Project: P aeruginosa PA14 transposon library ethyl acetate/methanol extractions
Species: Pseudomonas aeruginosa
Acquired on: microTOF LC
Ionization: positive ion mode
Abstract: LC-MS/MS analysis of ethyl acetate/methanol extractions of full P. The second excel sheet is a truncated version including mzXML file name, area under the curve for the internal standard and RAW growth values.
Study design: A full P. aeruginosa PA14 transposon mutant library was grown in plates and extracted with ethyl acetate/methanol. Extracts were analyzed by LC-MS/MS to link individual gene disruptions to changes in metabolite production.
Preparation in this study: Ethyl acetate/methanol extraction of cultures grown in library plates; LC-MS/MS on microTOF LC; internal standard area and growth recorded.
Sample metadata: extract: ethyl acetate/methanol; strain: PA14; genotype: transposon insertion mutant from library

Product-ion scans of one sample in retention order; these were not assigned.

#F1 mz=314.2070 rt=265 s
158.058 <8>
159.065 <40>
172.073 <32>
174.051 <11>
175.063 <15>
176.067 <19>
184.073 <20>
185.080 <13>
188.070 <13>
198.092 <21>
216.100 <12>
296.200 <9>
312.202 <10>
314.211 <100>

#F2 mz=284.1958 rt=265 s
146.062 <13>
158.060 <14>
159.066 <100>
160.072 <16>
172.076 <37>
175.061 <38>
184.073 <25>
185.083 <14>
186.058 <49>
188.070 <16>
198.092 <50>
199.097 <12>
202.085 <10>
226.119 <9>

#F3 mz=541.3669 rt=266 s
270.186 <100>
271.188 <17>
272.200 <41>
273.204 <5>

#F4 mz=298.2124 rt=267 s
158.058 <9>
159.066 <100>
160.072 <11>
172.075 <95>
173.081 <27>
183.070 <4>
184.076 <10>
186.089 <6>
198.091 <17>
199.092 <5>
200.101 <5>
210.091 <5>
212.107 <4>
296.200 <13>

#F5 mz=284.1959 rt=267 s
146.057 <36>
147.067 <9>
159.067 <63>
160.073 <32>
172.073 <28>
175.062 <36>
184.073 <22>
185.082 <10>
186.059 <72>
188.069 <16>
198.091 <46>
202.090 <17>
212.104 <15>
284.197 <100>

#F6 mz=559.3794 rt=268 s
270.187 <14>
272.200 <100>
273.205 <13>
288.196 <44>
289.197 <8>

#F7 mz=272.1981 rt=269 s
159.067 <63>
160.072 <7>
168.081 <3>
172.076 <26>
173.081 <7>
175.062 <12>
184.076 <24>
185.081 <10>
186.088 <6>
188.070 <4>
270.185 <22>
272.202 <100>

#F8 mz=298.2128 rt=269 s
158.057 <4>
159.066 <35>
160.071 <6>
172.075 <45>
173.080 <11>
184.074 <5>
185.079 <2>
186.090 <3>
198.090 <4>
200.106 <2>
212.106 <2>
296.201 <7>
298.216 <100>

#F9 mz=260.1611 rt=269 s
130.066 <2>
146.059 <16>
147.066 <12>
175.063 <55>
176.068 <6>
186.053 <12>
187.060 <4>
188.075 <13>
189.080 <9>
258.146 <8>
260.165 <100>

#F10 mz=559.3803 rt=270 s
228.060 <6>
270.186 <65>
271.185 <25>
272.200 <100>
273.203 <18>
274.186 <9>
286.185 <8>
288.198 <93>
289.199 <27>
298.217 <17>
299.227 <6>
377.971 <7>
381.399 <8>
484.199 <7>

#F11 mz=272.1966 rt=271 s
146.058 <2>
159.068 <36>
160.073 <3>
168.082 <3>
172.075 <20>
173.082 <3>
175.061 <6>
184.076 <21>
185.082 <14>
186.084 <6>
188.070 <2>
270.184 <28>
272.200 <100>

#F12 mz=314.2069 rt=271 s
158.059 <13>
159.066 <50>
160.072 <16>
162.055 <9>
172.076 <34>
173.081 <7>
175.061 <18>
184.075 <17>
186.093 <7>
210.088 <8>
212.107 <7>
216.099 <8>
296.201 <10>
314.211 <100>

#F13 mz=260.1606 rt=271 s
130.062 <2>
146.061 <4>
147.065 <6>
158.059 <3>
159.069 <2>
174.054 <2>
175.062 <39>
176.064 <5>
177.065 <2>
186.057 <7>
188.069 <8>
189.082 <4>
258.153 <6>
260.164 <100>

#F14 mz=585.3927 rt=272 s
159.067 <7>
272.200 <13>
273.213 <6>
286.214 <13>
287.232 <7>
288.192 <16>
289.208 <9>
296.199 <7>
297.198 <6>
298.216 <100>
299.216 <18>
300.223 <7>
314.209 <10>
489.953 <5>

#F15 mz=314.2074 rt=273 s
158.057 <18>
159.067 <55>
160.072 <10>
162.053 <10>
172.075 <50>
174.055 <9>
175.060 <15>
176.070 <11>
184.075 <18>
188.069 <8>
198.089 <10>
202.085 <10>
296.201 <9>
314.212 <100>

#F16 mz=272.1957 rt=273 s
147.060 <6>
158.057 <8>
159.067 <89>
160.069 <23>
168.082 <13>
172.073 <33>
173.081 <11>
175.063 <21>
184.075 <55>
185.083 <21>
186.060 <11>
188.071 <6>
270.184 <100>

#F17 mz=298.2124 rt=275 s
158.061 <2>
159.067 <37>
160.073 <6>
172.075 <33>
173.082 <6>
184.078 <2>
185.079 <2>
186.088 <4>
198.094 <3>
199.095 <2>
200.104 <2>
210.094 <2>
296.199 <7>
298.217 <100>

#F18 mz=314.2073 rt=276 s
158.059 <11>
159.067 <40>
160.074 <11>
162.052 <6>
172.073 <17>
175.061 <18>
184.078 <11>
186.090 <7>
188.070 <5>
198.090 <7>
210.092 <6>
296.204 <9>
297.203 <5>
314.210 <100>

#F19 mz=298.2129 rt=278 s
159.067 <44>
160.073 <5>
172.075 <42>
173.079 <10>
184.075 <6>
185.078 <2>
186.088 <2>
198.090 <5>
210.092 <2>
211.093 <2>
296.202 <10>
298.216 <100>

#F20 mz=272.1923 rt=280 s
147.063 <39>
149.030 <14>
159.066 <85>
160.066 <25>
161.068 <9>
168.076 <25>
172.075 <60>
173.084 <37>
175.064 <84>
184.074 <45>
185.076 <22>
186.064 <25>
191.049 <10>
270.186 <100>

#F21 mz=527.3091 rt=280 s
169.044 <20>
185.009 <14>
187.057 <39>
193.125 <17>
211.129 <100>
229.139 <26>
298.213 <15>
357.184 <65>
358.210 <32>
381.260 <65>
382.257 <33>
391.220 <17>
423.269 <19>
489.232 <26>

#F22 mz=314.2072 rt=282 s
158.059 <15>
159.067 <36>
160.076 <11>
162.052 <9>
172.076 <33>
174.055 <10>
175.061 <18>
184.075 <10>
188.071 <7>
198.091 <14>
210.090 <8>
296.199 <6>
312.229 <7>
314.211 <100>

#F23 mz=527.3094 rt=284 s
169.044 <15>
211.127 <64>
212.130 <36>
245.096 <18>
265.118 <15>
269.108 <14>
273.086 <17>
288.187 <16>
314.195 <16>
321.296 <16>
331.186 <15>
357.189 <60>
381.258 <100>
383.281 <15>

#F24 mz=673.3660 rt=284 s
169.041 <10>
230.056 <8>
245.046 <7>
258.026 <13>
258.989 <7>
315.101 <75>
316.122 <14>
333.118 <19>
357.173 <14>
381.260 <100>
503.245 <17>
504.241 <8>
527.322 <17>
673.375 <75>

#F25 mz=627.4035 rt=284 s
95.049 <5>
113.055 <6>
261.158 <5>
271.088 <7>
311.096 <6>
312.229 <9>
314.208 <100>
315.216 <23>
316.221 <13>
380.167 <6>
434.981 <7>
613.217 <4>

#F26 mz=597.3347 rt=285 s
129.050 <10>
185.018 <16>
250.101 <11>
269.108 <10>
286.195 <10>
296.191 <12>
298.213 <14>
308.149 <14>
311.219 <18>
312.209 <19>
314.209 <100>
315.206 <13>
391.158 <15>
474.013 <11>

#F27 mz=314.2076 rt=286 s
146.057 <12>
159.067 <32>
160.072 <8>
172.077 <22>
174.055 <10>
175.061 <30>
176.067 <9>
184.073 <13>
186.083 <10>
188.070 <16>
198.087 <7>
245.106 <8>
312.229 <21>
314.212 <100>

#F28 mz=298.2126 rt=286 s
145.050 <9>
159.067 <100>
160.070 <13>
172.075 <95>
173.079 <37>
175.063 <14>
184.076 <47>
185.081 <35>
186.092 <15>
198.094 <10>
199.097 <8>
211.097 <7>
212.103 <12>
296.201 <18>

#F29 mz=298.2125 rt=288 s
146.059 <9>
158.064 <4>
159.067 <100>
168.078 <6>
172.076 <46>
173.080 <16>
184.073 <65>
185.083 <38>
186.088 <13>
187.087 <7>
188.065 <6>
198.090 <9>
210.093 <8>
296.201 <15>

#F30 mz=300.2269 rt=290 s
159.067 <47>
160.070 <10>
168.080 <4>
172.076 <28>
173.084 <7>
184.076 <38>
185.082 <20>
186.089 <13>
198.091 <7>
298.218 <100>

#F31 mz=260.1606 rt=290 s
130.066 <12>
132.081 <7>
146.056 <7>
147.067 <28>
162.054 <7>
172.099 <9>
175.063 <100>
176.060 <12>
188.078 <19>
189.072 <7>
197.114 <8>
201.071 <8>
202.085 <7>
258.149 <10>

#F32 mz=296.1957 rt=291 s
158.057 <7>
159.067 <30>
160.079 <9>
168.080 <15>
172.074 <32>
173.077 <8>
183.066 <8>
184.075 <100>
185.082 <44>
186.088 <19>
196.075 <8>
198.092 <20>
210.093 <21>
211.099 <18>

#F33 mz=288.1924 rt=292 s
146.059 <7>
147.067 <8>
174.055 <3>
175.062 <42>
176.067 <4>
186.056 <27>
187.057 <5>
188.071 <10>
189.076 <3>
200.072 <4>
202.086 <3>
286.180 <35>
288.196 <100>

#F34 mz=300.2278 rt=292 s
159.066 <39>
160.072 <7>
168.082 <6>
172.074 <33>
173.081 <6>
184.075 <37>
185.083 <14>
186.084 <5>
198.090 <5>
298.217 <100>

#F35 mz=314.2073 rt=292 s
146.061 <36>
147.066 <16>
159.070 <100>
162.056 <20>
172.077 <36>
174.053 <23>
175.064 <99>
185.079 <15>
186.085 <20>
188.071 <83>
189.076 <15>
198.091 <31>
245.109 <18>
312.228 <68>

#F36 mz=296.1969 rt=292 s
159.069 <45>
168.083 <5>
172.074 <26>
173.078 <5>
183.070 <6>
184.076 <100>
185.083 <49>
186.092 <11>
197.084 <5>
198.091 <14>
200.108 <6>
210.090 <16>
211.103 <6>
212.104 <8>

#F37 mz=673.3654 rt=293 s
211.129 <28>
243.035 <12>
245.033 <13>
297.144 <12>
315.105 <64>
316.113 <23>
381.259 <51>
382.270 <22>
503.252 <38>
504.250 <13>
527.315 <18>
528.331 <21>
561.287 <13>
673.373 <100>

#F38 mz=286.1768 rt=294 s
146.059 <15>
147.064 <8>
174.054 <9>
175.062 <48>
176.067 <6>
186.054 <85>
187.059 <10>
188.069 <22>
189.076 <7>
200.071 <9>
201.078 <4>
202.087 <8>
286.181 <100>

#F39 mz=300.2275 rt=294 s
159.069 <52>
160.071 <5>
168.081 <5>
172.075 <36>
173.081 <6>
184.076 <37>
185.081 <18>
186.088 <5>
298.216 <100>

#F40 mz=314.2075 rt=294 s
146.060 <8>
158.059 <5>
159.068 <32>
160.069 <5>
162.057 <5>
172.072 <6>
173.079 <5>
174.056 <6>
175.064 <26>
184.074 <8>
188.070 <13>
198.092 <20>
312.226 <12>
314.211 <100>

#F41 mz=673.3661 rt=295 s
209.076 <8>
211.131 <20>
219.016 <8>
263.051 <11>
287.110 <9>
315.107 <86>
316.105 <10>
333.116 <10>
349.144 <9>
381.258 <100>
382.268 <22>
391.158 <14>
503.250 <43>
527.314 <36>

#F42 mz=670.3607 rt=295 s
85.026 <28>
171.137 <30>
203.020 <27>
211.127 <24>
286.174 <15>
299.108 <14>
315.107 <100>
349.155 <16>
373.148 <15>
381.261 <60>
409.175 <20>
503.241 <29>
527.325 <25>
537.222 <24>

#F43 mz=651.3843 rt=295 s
107.084 <4>
109.100 <8>
111.049 <5>
135.116 <22>
153.057 <5>
153.127 <91>
154.132 <11>
171.066 <4>
171.138 <100>
172.143 <10>
189.147 <11>
239.092 <8>
275.113 <8>
293.120 <7>

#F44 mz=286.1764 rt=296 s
146.060 <14>
147.066 <11>
159.068 <6>
174.054 <7>
175.063 <84>
176.068 <9>
186.056 <100>
187.059 <10>
188.071 <22>
189.077 <5>
200.069 <8>
201.076 <7>
202.089 <8>

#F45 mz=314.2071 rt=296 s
146.060 <14>
147.066 <14>
159.067 <81>
160.072 <12>
162.055 <10>
172.076 <43>
173.081 <18>
174.056 <17>
175.063 <60>
176.066 <11>
186.083 <12>
188.071 <33>
198.091 <12>
312.232 <100>

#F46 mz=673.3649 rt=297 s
111.038 <17>
158.996 <18>
169.049 <15>
188.057 <19>
211.124 <29>
286.186 <23>
315.108 <66>
316.109 <21>
338.125 <15>
381.261 <100>
382.258 <18>
475.209 <17>
503.250 <22>
527.313 <34>

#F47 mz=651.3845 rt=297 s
116.071 <9>
129.051 <11>
135.116 <25>
153.128 <100>
154.127 <8>
171.062 <9>
171.137 <89>
172.133 <14>
189.156 <10>
217.181 <10>
239.091 <13>
275.111 <12>
304.065 <9>
397.170 <9>

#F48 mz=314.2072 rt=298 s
146.060 <19>
147.067 <8>
159.068 <43>
172.078 <18>
173.081 <6>
174.057 <8>
175.062 <60>
188.072 <29>
189.077 <11>
202.084 <7>
227.098 <7>
245.107 <7>
312.230 <29>
314.211 <100>

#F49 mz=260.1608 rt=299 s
104.046 <8>
119.071 <8>
130.066 <15>
146.057 <39>
147.065 <24>
159.061 <10>
174.045 <10>
175.062 <100>
176.064 <22>
186.057 <15>
187.061 <9>
188.068 <30>
190.099 <9>
258.146 <26>

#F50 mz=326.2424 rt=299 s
159.066 <26>
160.070 <9>
172.075 <58>
173.084 <8>
182.099 <7>
184.077 <14>
185.081 <8>
186.092 <7>
198.092 <15>
199.096 <8>
200.109 <8>
210.090 <6>
324.233 <42>
326.246 <100>

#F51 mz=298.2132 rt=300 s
159.068 <58>
160.071 <7>
168.081 <9>
172.076 <38>
173.082 <10>
184.076 <100>
185.083 <46>
186.091 <12>
198.089 <10>
199.097 <4>

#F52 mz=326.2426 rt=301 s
159.068 <17>
160.075 <8>
172.076 <43>
173.083 <7>
174.084 <2>
184.074 <12>
185.083 <8>
186.085 <4>
198.092 <11>
199.095 <5>
200.105 <2>
254.155 <2>
324.234 <43>
326.247 <100>

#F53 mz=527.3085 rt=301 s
158.996 <12>
182.993 <14>
188.074 <14>
203.019 <10>
211.131 <70>
212.133 <10>
296.148 <10>
329.127 <15>
331.143 <16>
357.190 <59>
358.190 <25>
381.263 <100>
382.264 <27>
415.231 <11>

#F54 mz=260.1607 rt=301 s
120.078 <6>
146.064 <5>
147.066 <22>
159.067 <10>
174.053 <4>
175.063 <100>
176.058 <16>
186.056 <5>
188.068 <10>
190.081 <6>
201.062 <5>
202.085 <5>
258.139 <7>

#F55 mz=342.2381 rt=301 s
111.018 <27>
159.065 <100>
160.075 <50>
162.054 <48>
172.076 <83>
174.053 <29>
175.062 <39>
187.088 <29>
196.068 <27>
200.104 <31>
212.092 <33>
226.126 <28>
324.229 <69>
340.224 <40>

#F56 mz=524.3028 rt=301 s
153.136 <43>
159.029 <30>
172.140 <42>
203.012 <25>
211.131 <60>
221.106 <27>
272.171 <28>
305.128 <42>
327.139 <29>
347.139 <34>
357.191 <70>
359.189 <24>
381.260 <100>
397.228 <29>

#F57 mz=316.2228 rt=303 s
146.058 <19>
158.059 <12>
159.068 <77>
160.070 <11>
162.055 <15>
172.073 <26>
174.053 <13>
175.063 <44>
176.067 <12>
186.089 <16>
188.068 <28>
189.077 <9>
298.216 <11>
314.212 <100>

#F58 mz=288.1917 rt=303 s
146.056 <12>
147.065 <10>
174.055 <7>
175.062 <96>
176.068 <9>
186.056 <69>
187.059 <10>
188.069 <33>
200.072 <11>
201.079 <6>
202.085 <16>
286.181 <100>

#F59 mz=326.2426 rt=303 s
159.068 <47>
160.074 <9>
172.076 <100>
173.081 <20>
176.069 <7>
183.070 <6>
184.076 <25>
185.082 <12>
186.089 <11>
198.092 <30>
199.097 <12>
200.106 <6>
224.107 <6>
324.233 <89>

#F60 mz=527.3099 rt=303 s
112.988 <9>
169.044 <19>
186.008 <8>
187.058 <10>
211.130 <66>
212.132 <12>
245.107 <9>
317.126 <11>
331.159 <7>
357.188 <100>
358.191 <36>
381.260 <92>
382.268 <15>
411.202 <7>

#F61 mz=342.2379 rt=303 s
146.065 <15>
159.068 <100>
172.078 <34>
173.081 <14>
174.056 <28>
175.063 <17>
176.068 <19>
183.066 <14>
186.086 <38>
198.093 <24>
200.099 <15>
202.087 <16>
240.233 <16>
340.228 <74>

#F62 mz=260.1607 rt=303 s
130.110 <9>
146.055 <27>
147.067 <36>
159.062 <24>
172.075 <10>
174.045 <11>
175.061 <100>
176.067 <31>
187.053 <20>
188.068 <51>
189.077 <9>
197.016 <9>
202.118 <11>
258.150 <12>

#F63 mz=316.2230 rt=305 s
146.059 <12>
159.067 <60>
160.070 <10>
162.054 <20>
172.074 <20>
174.056 <5>
175.063 <64>
176.066 <17>
186.090 <24>
188.071 <29>
189.078 <9>
198.093 <6>
209.088 <9>
314.212 <100>

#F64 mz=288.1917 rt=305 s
146.064 <6>
147.067 <8>
159.068 <5>
175.063 <54>
186.056 <69>
187.056 <10>
188.068 <31>
189.076 <5>
200.072 <4>
201.074 <4>
202.090 <6>
286.181 <100>

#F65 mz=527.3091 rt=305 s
185.016 <11>
211.131 <40>
212.128 <10>
242.162 <8>
263.056 <6>
263.111 <7>
329.132 <6>
357.187 <57>
358.192 <8>
381.260 <75>
382.266 <12>
409.174 <11>
525.302 <6>
527.317 <100>

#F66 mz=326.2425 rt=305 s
159.067 <29>
160.072 <12>
172.076 <100>
173.081 <11>
183.070 <6>
184.076 <22>
185.082 <15>
186.091 <10>
198.092 <32>
199.100 <13>
200.103 <7>
210.097 <6>
282.188 <5>
324.231 <91>

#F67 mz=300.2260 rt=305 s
98.973 <5>
159.066 <42>
160.073 <12>
167.061 <7>
172.076 <27>
173.080 <14>
175.061 <7>
184.074 <29>
185.084 <22>
186.091 <27>
212.101 <9>
273.888 <5>
298.219 <100>
298.350 <7>

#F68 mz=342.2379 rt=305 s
159.068 <68>
160.071 <18>
172.076 <71>
173.079 <17>
175.063 <20>
184.074 <17>
186.058 <20>
188.074 <20>
196.077 <27>
199.093 <14>
200.105 <17>
210.093 <26>
324.232 <30>
340.229 <100>

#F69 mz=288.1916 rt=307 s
146.060 <10>
147.064 <13>
172.076 <7>
175.062 <76>
176.067 <10>
186.055 <69>
187.060 <9>
188.072 <18>
189.079 <6>
201.076 <4>
202.086 <11>
286.181 <100>

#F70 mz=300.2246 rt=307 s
71.047 <7>
143.954 <7>
146.058 <9>
158.194 <8>
159.070 <56>
160.075 <17>
172.074 <53>
173.082 <9>
175.061 <12>
183.090 <7>
184.077 <20>
185.086 <35>
186.088 <22>
298.218 <100>

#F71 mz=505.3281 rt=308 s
107.084 <9>
135.116 <41>
136.119 <6>
153.126 <100>
154.133 <7>
171.138 <50>
172.141 <9>
189.151 <7>

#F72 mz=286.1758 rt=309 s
146.060 <11>
147.066 <10>
159.068 <5>
174.054 <10>
175.062 <56>
176.067 <6>
184.076 <6>
186.055 <63>
187.061 <5>
188.070 <13>
200.075 <4>
201.077 <4>
202.087 <6>
286.180 <100>

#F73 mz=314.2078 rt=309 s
116.979 <7>
146.055 <9>
159.069 <10>
174.055 <13>
175.062 <45>
188.072 <14>
189.072 <8>
203.092 <8>
209.082 <10>
227.099 <8>
245.108 <31>
263.119 <14>
312.211 <7>
314.212 <100>

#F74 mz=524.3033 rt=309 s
98.973 <19>
153.133 <16>
169.044 <13>
211.130 <71>
263.043 <16>
263.126 <16>
311.115 <16>
317.135 <18>
329.124 <14>
357.186 <61>
381.262 <100>
391.161 <15>
409.171 <22>
433.245 <20>

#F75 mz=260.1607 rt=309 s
146.061 <13>
147.069 <6>
148.063 <3>
153.025 <3>
159.067 <14>
162.049 <4>
163.016 <4>
175.061 <33>
176.067 <7>
186.053 <13>
188.071 <14>
197.194 <3>
258.152 <4>
260.164 <100>

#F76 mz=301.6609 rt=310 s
147.067 <19>
159.070 <100>
172.074 <88>
174.053 <37>
175.059 <98>
186.058 <32>
188.070 <56>
189.068 <25>
202.085 <38>
231.083 <33>
241.111 <22>
243.135 <22>
282.231 <28>
286.177 <34>

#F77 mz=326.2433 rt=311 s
145.050 <2>
159.066 <16>
160.073 <4>
172.075 <41>
173.080 <5>
183.068 <4>
184.076 <13>
185.082 <6>
186.088 <6>
198.092 <13>
199.097 <4>
200.107 <3>
324.232 <33>
326.248 <100>

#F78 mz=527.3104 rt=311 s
169.048 <17>
177.000 <10>
179.998 <8>
211.129 <100>
212.132 <10>
263.046 <12>
317.134 <8>
326.251 <9>
357.190 <74>
358.192 <25>
381.261 <83>
382.260 <21>
411.200 <8>
470.993 <8>

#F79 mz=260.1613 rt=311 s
146.056 <10>
147.064 <9>
148.067 <3>
162.057 <4>
172.065 <2>
175.062 <28>
176.064 <6>
177.068 <3>
186.057 <5>
188.066 <11>
189.076 <3>
200.096 <4>
258.151 <5>
260.163 <100>

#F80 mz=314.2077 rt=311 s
146.061 <9>
159.068 <9>
175.062 <44>
176.066 <6>
185.081 <9>
186.052 <13>
188.074 <9>
189.074 <6>
209.082 <7>
227.093 <7>
245.103 <12>
263.113 <7>
312.204 <7>
314.210 <100>

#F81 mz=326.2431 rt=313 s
159.065 <11>
160.074 <4>
172.074 <49>
173.081 <9>
184.072 <11>
186.087 <8>
190.031 <3>
198.091 <8>
199.095 <3>
200.103 <3>
213.116 <5>
214.122 <4>
324.233 <22>
326.248 <100>

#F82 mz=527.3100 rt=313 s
203.091 <7>
211.130 <52>
212.137 <9>
219.016 <8>
245.106 <10>
260.160 <9>
283.120 <7>
305.137 <6>
357.188 <55>
358.198 <13>
381.260 <68>
382.262 <19>
409.181 <13>
527.317 <100>

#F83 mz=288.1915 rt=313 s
146.058 <9>
147.065 <5>
175.061 <28>
176.066 <12>
184.073 <6>
186.054 <37>
187.055 <4>
188.070 <13>
189.074 <4>
190.081 <3>
201.074 <4>
202.083 <5>
286.180 <41>
288.195 <100>

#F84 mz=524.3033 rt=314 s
85.022 <16>
129.050 <19>
153.123 <18>
171.139 <37>
173.012 <21>
185.009 <21>
203.088 <23>
211.126 <89>
287.124 <21>
305.131 <40>
357.188 <100>
381.266 <66>
391.154 <21>
415.234 <27>

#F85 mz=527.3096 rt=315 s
98.977 <5>
169.044 <9>
185.088 <5>
187.055 <5>
211.131 <66>
245.109 <6>
305.120 <6>
357.189 <79>
358.188 <13>
381.262 <82>
382.267 <18>
409.170 <5>
415.240 <5>
527.317 <100>

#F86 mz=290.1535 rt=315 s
147.060 <5>
175.063 <29>
176.066 <6>
188.068 <6>
263.112 <5>
288.195 <100>

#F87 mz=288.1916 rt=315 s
146.060 <8>
154.068 <2>
159.065 <2>
174.057 <2>
175.063 <34>
176.066 <7>
186.055 <31>
187.058 <7>
188.070 <12>
189.078 <5>
200.077 <3>
202.087 <3>
286.181 <40>
288.195 <100>

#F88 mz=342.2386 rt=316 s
69.068 <35>
149.147 <35>
155.130 <32>
158.057 <38>
159.069 <100>
172.057 <30>
175.064 <28>
186.050 <44>
200.114 <27>
202.085 <27>
231.054 <36>
263.109 <31>
283.195 <30>
325.251 <33>

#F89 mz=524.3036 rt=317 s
142.998 <30>
153.129 <39>
158.996 <25>
203.019 <50>
211.129 <92>
245.035 <47>
245.107 <47>
263.040 <36>
305.126 <37>
313.130 <21>
357.184 <81>
381.257 <100>
398.224 <21>
409.177 <43>

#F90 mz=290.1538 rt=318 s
147.064 <8>
159.068 <6>
175.063 <40>
176.066 <5>
185.055 <5>
188.067 <11>
189.074 <4>
221.104 <8>
227.093 <5>
245.099 <10>
263.125 <7>
288.195 <100>

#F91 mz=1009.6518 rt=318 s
135.118 <8>
153.126 <56>
154.130 <5>
171.138 <100>
172.141 <14>
189.148 <35>
239.092 <6>
275.111 <4>
293.124 <11>
341.267 <11>
359.280 <12>
360.284 <4>
